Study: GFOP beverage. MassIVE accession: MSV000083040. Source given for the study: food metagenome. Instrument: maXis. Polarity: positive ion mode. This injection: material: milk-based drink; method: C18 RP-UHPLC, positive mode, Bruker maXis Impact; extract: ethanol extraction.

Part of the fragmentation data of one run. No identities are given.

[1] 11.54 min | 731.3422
307.1918 / 4
369.2991 / 5
453.3965 / 6
563.3482 / 4
563.4295 / 100
564.4308 / 34
565.4290 / 6
573.4849 / 4
589.4407 / 7
605.4717 / 4
663.5056 / 5
675.5154 / 10
727.5368 / 7
728.5480 / 33
729.5539 / 12

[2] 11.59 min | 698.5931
293.2054 / 70
317.2109 / 48
319.2213 / 43
321.2387 / 84
381.2972 / 55
383.3185 / 49
409.3322 / 58
415.2513 / 31
419.2668 / 45
425.3319 / 39
447.3086 / 100
563.4259 / 45
585.4506 / 60
611.4772 / 40
613.4805 / 57

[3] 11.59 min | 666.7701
355.2862 / 9
383.3170 / 20
565.4907 / 17
651.7698 / 8
652.0986 / 10
663.5051 / 9
664.5153 / 9
666.7681 / 100

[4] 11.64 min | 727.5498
184.0750 / 3
293.2093 / 6
321.2430 / 7
409.3319 / 4
447.3105 / 6
448.3065 / 3
611.4632 / 4
640.5037 / 3
675.5201 / 3
685.4358 / 7
724.8106 / 3
725.5316 / 10
727.5491 / 100

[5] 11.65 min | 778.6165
101.0705 / 5
124.0869 / 2
184.0712 / 2
264.2665 / 2
577.4334 / 3
607.4918 / 3
639.4954 / 4
640.5037 / 2
778.6157 / 100

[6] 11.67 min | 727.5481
293.2050 / 4
317.2078 / 2
319.2222 / 7
321.2373 / 10
322.2414 / 2
407.3112 / 2
409.3260 / 2
447.3065 / 5
448.3190 / 3
471.3094 / 3
473.3268 / 2
474.3318 / 2
577.4412 / 3
611.4684 / 3
639.4973 / 5
685.4343 / 4
686.4413 / 3
725.1499 / 3
725.5345 / 9
727.5490 / 100

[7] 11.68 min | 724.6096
261.2228 / 33
293.2047 / 33
319.2210 / 100
321.2341 / 60
407.3134 / 58
409.3324 / 38
447.3049 / 99
471.3101 / 37
473.3301 / 33
611.4733 / 36
639.4894 / 49
685.4303 / 73

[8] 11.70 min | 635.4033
80.9481 / 32
327.2510 / 5
349.2367 / 6
383.3173 / 7
439.3797 / 9
577.4449 / 100
578.4468 / 50
579.4595 / 6
633.4482 / 12

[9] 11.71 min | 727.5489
319.2213 / 7
321.2357 / 6
409.3328 / 3
447.3059 / 6
577.4463 / 7
611.4636 / 4
639.4951 / 4
685.4345 / 27
686.4362 / 10
725.5359 / 14
727.5468 / 100

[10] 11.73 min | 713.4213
158.9635 / 6
299.2199 / 8
321.2077 / 4
327.2529 / 4
383.3140 / 4
439.3785 / 6
461.3567 / 3
496.2761 / 5
497.2825 / 3
552.3331 / 6
553.3441 / 7
573.4828 / 4
577.4432 / 100
578.4453 / 32
579.4471 / 6
608.4015 / 4
609.4048 / 5
665.4650 / 10

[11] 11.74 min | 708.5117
409.3289 / 5
439.2032 / 9
439.3822 / 4
495.2677 / 68
496.2670 / 17
551.3287 / 96
552.3310 / 33
553.3342 / 9
577.4443 / 21
578.4431 / 5
579.4479 / 4
607.3918 / 100
608.3936 / 40
609.3990 / 7
617.5128 / 3
663.4546 / 95
664.4572 / 39
665.4597 / 10
704.5499 / 3
705.5561 / 22
706.5549 / 4

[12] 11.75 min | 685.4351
685.4360 / 100

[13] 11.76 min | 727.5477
319.2235 / 3
445.2910 / 2
639.4940 / 2
685.4359 / 100
686.4395 / 40
687.4424 / 11
688.4440 / 1
727.5484 / 19

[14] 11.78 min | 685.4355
685.4357 / 100

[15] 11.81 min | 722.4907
319.2237 / 2
409.3278 / 2
439.2020 / 1
495.2660 / 7
496.2695 / 4
551.3304 / 10
552.3329 / 3
607.3906 / 9
608.3951 / 4
639.4929 / 2
663.4537 / 5
664.4526 / 3
685.4351 / 100
686.4367 / 28
687.4283 / 2
703.4623 / 1

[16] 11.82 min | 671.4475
265.1795 / 4
293.2086 / 9
299.2184 / 11
321.2145 / 3
381.3032 / 3
383.3184 / 5
431.3129 / 3
493.4320 / 8
494.4306 / 6
515.4113 / 4
587.4546 / 3
603.3536 / 3
603.4600 / 100
604.4634 / 38
605.4603 / 9

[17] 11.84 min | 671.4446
155.1420 / 3
293.2033 / 8
299.2205 / 4
355.2808 / 4
375.2455 / 2
383.3188 / 6
409.3326 / 4
493.4205 / 11
515.4049 / 6
565.4788 / 2
587.4642 / 4
603.4571 / 100
604.4617 / 46
605.4691 / 10

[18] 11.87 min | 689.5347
293.2084 / 6
299.2585 / 2
307.2242 / 7
321.2408 / 7
323.2506 / 2
369.3079 / 2
397.3247 / 3
419.2733 / 3
433.2903 / 4
434.2919 / 2
447.3093 / 3
563.4746 / 5
579.5049 / 3
601.4804 / 10
602.4867 / 6
603.4644 / 9
604.4663 / 3
629.4750 / 10
630.4705 / 3
631.4767 / 3
671.1212 / 2
685.4384 / 2
686.1176 / 14
686.4459 / 48
686.7891 / 14
687.1148 / 10
687.4462 / 12
689.5316 / 100

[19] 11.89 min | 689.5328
293.2052 / 7
307.2226 / 5
308.2246 / 2
321.2394 / 8
369.2966 / 3
384.3234 / 2
419.2747 / 3
420.2811 / 2
447.3035 / 2
563.4582 / 2
573.4435 / 2
601.4813 / 5
602.4811 / 3
603.4656 / 9
604.4551 / 2
629.4754 / 15
630.4750 / 3
671.4346 / 2
686.1236 / 8
686.4470 / 35
686.7944 / 8
687.1265 / 10
687.4501 / 8
689.5327 / 100

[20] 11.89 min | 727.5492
291.1911 / 3
317.2092 / 10
318.2110 / 4
319.2228 / 9
409.3310 / 4
411.3444 / 3
445.2946 / 5
447.3026 / 3
471.3076 / 3
472.3090 / 2
563.4719 / 2
589.4812 / 7
591.4722 / 2
603.3367 / 1
603.4595 / 6
604.4603 / 3
611.4520 / 1
612.4700 / 1
639.4925 / 3
640.5027 / 2
641.5123 / 3
656.4954 / 3
657.4941 / 2
685.4333 / 24
686.4381 / 9
687.4454 / 2
725.5312 / 2
727.5484 / 100

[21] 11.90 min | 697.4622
291.1905 / 9
293.2048 / 9
319.2235 / 17
327.2462 / 7
419.2845 / 5
423.3134 / 5
445.2906 / 10
519.4387 / 5
563.4587 / 10
613.4714 / 15
629.4756 / 100
630.4783 / 48
631.4827 / 14

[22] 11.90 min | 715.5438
293.2029 / 3
307.2225 / 3
319.2194 / 5
321.2375 / 4
335.2182 / 4
433.2926 / 3
577.4468 / 4
589.4771 / 3
603.4561 / 3
629.4716 / 10
630.4742 / 4
649.5001 / 23
650.4966 / 6
655.4982 / 7
656.4982 / 4
713.5333 / 6
713.6028 / 3
715.5481 / 100

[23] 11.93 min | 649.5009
85.1030 / 3
155.0646 / 9
299.2183 / 7
327.2538 / 3
355.2896 / 5
393.2614 / 8
421.2855 / 6
449.3218 / 5
495.4392 / 18
496.4427 / 6
497.4484 / 2
517.4232 / 15
518.4245 / 4
647.4303 / 3
647.4819 / 6
649.4996 / 100

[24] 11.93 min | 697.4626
293.2094 / 7
407.3175 / 6
409.3265 / 6
419.2815 / 6
547.4701 / 6
559.5198 / 27
560.5184 / 11
563.4648 / 51
564.4612 / 24
629.4730 / 100
630.4782 / 37
631.4797 / 8

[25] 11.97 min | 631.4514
90.9752 / 7
285.2372 / 3
286.2448 / 3
325.2432 / 3
327.2450 / 2
407.3118 / 3
563.4645 / 100
564.4672 / 43
565.4742 / 11
629.4756 / 27
631.4470 / 2

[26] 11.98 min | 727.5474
291.1873 / 3
317.2075 / 9
319.2245 / 9
411.3524 / 5
445.2867 / 3
447.3080 / 3
471.3122 / 3
473.3235 / 4
563.4642 / 12
564.4694 / 8
589.4816 / 5
590.4855 / 3
591.4802 / 3
611.4585 / 3
613.4733 / 4
656.4898 / 7
685.4357 / 20
686.4367 / 12
687.4464 / 6
724.4833 / 3
727.5470 / 100

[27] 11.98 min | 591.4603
309.3223 / 4
310.3060 / 4
327.2560 / 7
327.3360 / 4
349.2361 / 6
369.3044 / 4
397.3270 / 4
453.3873 / 4
481.4265 / 7
588.5389 / 5
589.3997 / 7
589.4424 / 12
589.4791 / 24
591.4594 / 100

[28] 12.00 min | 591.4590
285.2435 / 3
299.2221 / 3
310.3105 / 4
313.2388 / 2
327.2516 / 7
349.2412 / 4
369.2978 / 4
397.3291 / 6
419.3148 / 2
439.3819 / 3
453.3914 / 6
481.4247 / 9
503.4037 / 4
588.5597 / 4
589.4788 / 26
591.4591 / 100

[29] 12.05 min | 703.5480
99.0802 / 1
293.2069 / 7
294.2110 / 1
321.2391 / 12
322.2435 / 2
383.3161 / 4
384.3203 / 1
411.3450 / 1
412.3452 / 1
433.3263 / 1
447.3144 / 2
453.3532 / 1
475.3387 / 7
476.3384 / 3
503.3722 / 2
531.4017 / 1
532.4027 / 1
559.4347 / 2
560.4280 / 1
564.4730 / 1
565.4825 / 2
587.4650 / 7
588.4652 / 3
690.1290 / 1
690.4548 / 1
701.4223 / 1
701.5330 / 8
703.5485 / 100

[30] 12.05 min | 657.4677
90.9761 / 14
355.2854 / 6
377.2665 / 9
405.3054 / 6
545.4598 / 9
589.3860 / 4
589.4805 / 100
590.4819 / 49
591.4636 / 51
592.4686 / 12
654.4227 / 5
655.4902 / 54

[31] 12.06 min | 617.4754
413.9789 / 15
415.9691 / 21
477.9919 / 32
479.4216 / 11
540.0011 / 51
558.0130 / 15
615.5013 / 64
615.5809 / 51
617.4777 / 100

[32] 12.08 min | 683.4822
90.9766 / 5
381.3013 / 3
383.3192 / 6
411.3458 / 5
615.4958 / 100
616.5013 / 39
617.4755 / 19
618.4759 / 4
681.5099 / 17

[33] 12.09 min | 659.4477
90.9762 / 7
327.2586 / 5
369.3065 / 4
481.4272 / 9
482.4239 / 4
503.4063 / 5
589.4766 / 38
590.4767 / 11
591.4582 / 100
592.4629 / 39
593.4634 / 6
656.4909 / 5
657.4976 / 4

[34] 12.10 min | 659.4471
90.9791 / 4
327.2508 / 5
349.2339 / 4
369.2994 / 6
481.4232 / 6
482.4247 / 5
503.4087 / 7
589.4822 / 19
590.4768 / 7
591.4602 / 100
592.4620 / 37
593.4703 / 5
656.4942 / 3

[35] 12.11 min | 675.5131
80.9485 / 5
107.9646 / 5
419.2726 / 7
549.4780 / 10
550.4866 / 6
571.4617 / 6
572.4770 / 7
591.4550 / 12
592.4712 / 5
617.4689 / 12
618.4933 / 9
675.5130 / 100

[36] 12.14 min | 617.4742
289.9428 / 8
353.2690 / 8
369.2972 / 6
375.2441 / 7
393.9715 / 8
415.9693 / 9
455.9857 / 12
476.0023 / 7
477.9838 / 9
507.4441 / 13
529.4213 / 7
540.0050 / 31
558.0024 / 8
615.4895 / 18
615.5770 / 28
617.4728 / 100

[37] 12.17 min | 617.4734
393.9607 / 15
413.9747 / 9
415.9624 / 11
455.9856 / 20
475.9992 / 15
477.9841 / 22
540.0059 / 77
543.4349 / 11
558.0208 / 21
615.5052 / 18
615.5767 / 49
617.4713 / 100

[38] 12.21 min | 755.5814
259.2018 / 2
317.2076 / 3
319.2209 / 11
437.3643 / 3
473.3208 / 4
475.3448 / 4
501.3486 / 2
583.4399 / 3
617.4667 / 5
639.5045 / 3
687.5408 / 4
753.5626 / 8
755.5792 / 100

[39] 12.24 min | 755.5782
317.2124 / 1
319.2231 / 15
320.2246 / 2
321.2361 / 1
437.3646 / 2
438.3639 / 1
473.3262 / 5
474.3187 / 2
475.3326 / 1
617.5099 / 2
639.4887 / 6
640.4995 / 2
687.5511 / 1
753.5694 / 3
755.5808 / 100

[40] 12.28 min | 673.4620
90.9764 / 2
155.1408 / 2
327.2524 / 2
355.2840 / 2
377.2672 / 3
383.3128 / 3
405.3023 / 5
411.3432 / 9
412.3501 / 3
433.3271 / 4
434.3316 / 2
439.3772 / 4
440.3800 / 1
461.3614 / 4
467.4040 / 2
603.5018 / 4
605.3973 / 4
605.4736 / 100
606.4787 / 37
607.4781 / 8
670.5070 / 2

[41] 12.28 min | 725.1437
99.0781 / 8
265.2510 / 8
279.2310 / 12
293.2050 / 10
319.2231 / 63
320.2219 / 9
321.2402 / 25
409.3330 / 16
411.3483 / 38
412.3472 / 11
447.3097 / 13
473.3240 / 34
474.3239 / 8
501.3515 / 8
591.5085 / 18
613.4849 / 44
619.5306 / 8
685.4337 / 22
686.4423 / 9
709.7974 / 10
725.1393 / 100

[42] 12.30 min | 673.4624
90.9759 / 3
127.1103 / 2
327.2533 / 5
349.2360 / 2
355.2818 / 3
377.2659 / 4
383.3178 / 5
405.3000 / 3
411.3468 / 7
433.3259 / 3
439.3790 / 5
440.3794 / 2
461.3621 / 5
467.4116 / 4
489.3959 / 3
518.4180 / 2
603.4906 / 4
604.4875 / 2
605.4750 / 100
606.4792 / 45
607.4791 / 8
670.5201 / 3

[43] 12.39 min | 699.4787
155.1422 / 3
293.2118 / 4
327.2494 / 5
349.2285 / 4
381.3002 / 3
383.3118 / 5
411.3387 / 3
431.3056 / 3
447.3013 / 3
459.3432 / 5
493.4205 / 6
631.4900 / 100
632.4929 / 42
633.4999 / 9

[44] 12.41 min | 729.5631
291.1849 / 4
319.2221 / 17
320.2256 / 4
321.2391 / 8
322.2411 / 3
323.2571 / 2
409.3363 / 4
410.3313 / 2
411.3464 / 5
412.3464 / 4
445.2845 / 7
447.3069 / 4
473.3232 / 4
475.3357 / 2
557.4227 / 2
605.4743 / 3
615.4913 / 4
619.5256 / 2
641.5107 / 6
642.5187 / 3
643.5249 / 2
658.5141 / 3
663.5226 / 3
685.4324 / 2
686.4382 / 3
727.4706 / 3
727.5439 / 3
729.5651 / 100

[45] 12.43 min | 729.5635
293.2062 / 4
319.2216 / 12
321.2377 / 11
411.3521 / 8
445.2941 / 5
447.3018 / 4
641.5026 / 5
727.4639 / 4
729.5644 / 100

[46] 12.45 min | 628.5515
327.2520 / 77
328.2588 / 18
349.2352 / 28
353.2630 / 20
381.2988 / 28
383.3158 / 28
409.3275 / 26
431.3167 / 26
521.4545 / 100
522.4582 / 18
543.4401 / 36

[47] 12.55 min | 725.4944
355.2834 / 4
407.3245 / 6
547.4681 / 5
548.4783 / 3
569.4603 / 4
591.4979 / 10
592.4946 / 4
657.5052 / 100
658.5089 / 35
659.5071 / 10
685.4446 / 9
725.5015 / 6

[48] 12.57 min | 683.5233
383.3174 / 7
455.3087 / 5
573.4918 / 6
617.5128 / 40
618.5117 / 16
619.5073 / 5
681.5708 / 11
683.5245 / 100

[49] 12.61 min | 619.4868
393.9645 / 10
413.9686 / 8
415.9671 / 11
455.9830 / 14
475.9874 / 22
477.9874 / 25
540.0027 / 100
558.0165 / 28
602.0099 / 7
616.5754 / 7
617.5154 / 11
619.4926 / 84

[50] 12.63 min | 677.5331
95.0870 / 2
123.1176 / 3
125.0218 / 3
155.0681 / 5
211.2019 / 3
239.2325 / 5
327.2575 / 8
328.2627 / 4
355.2790 / 4
356.2793 / 2
399.3154 / 2
421.2930 / 7
422.2919 / 4
449.3158 / 7
523.4714 / 20
524.4809 / 9
545.4554 / 13
546.4579 / 5
551.5011 / 3
573.4901 / 3
675.5165 / 9
677.5319 / 100

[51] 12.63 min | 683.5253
90.9759 / 5
383.3167 / 11
405.2982 / 9
427.2853 / 4
545.4584 / 4
573.4867 / 4
595.4718 / 4
617.5133 / 19
618.5135 / 4
619.4890 / 10
620.4999 / 5
680.5652 / 4
681.5817 / 3
683.5249 / 100
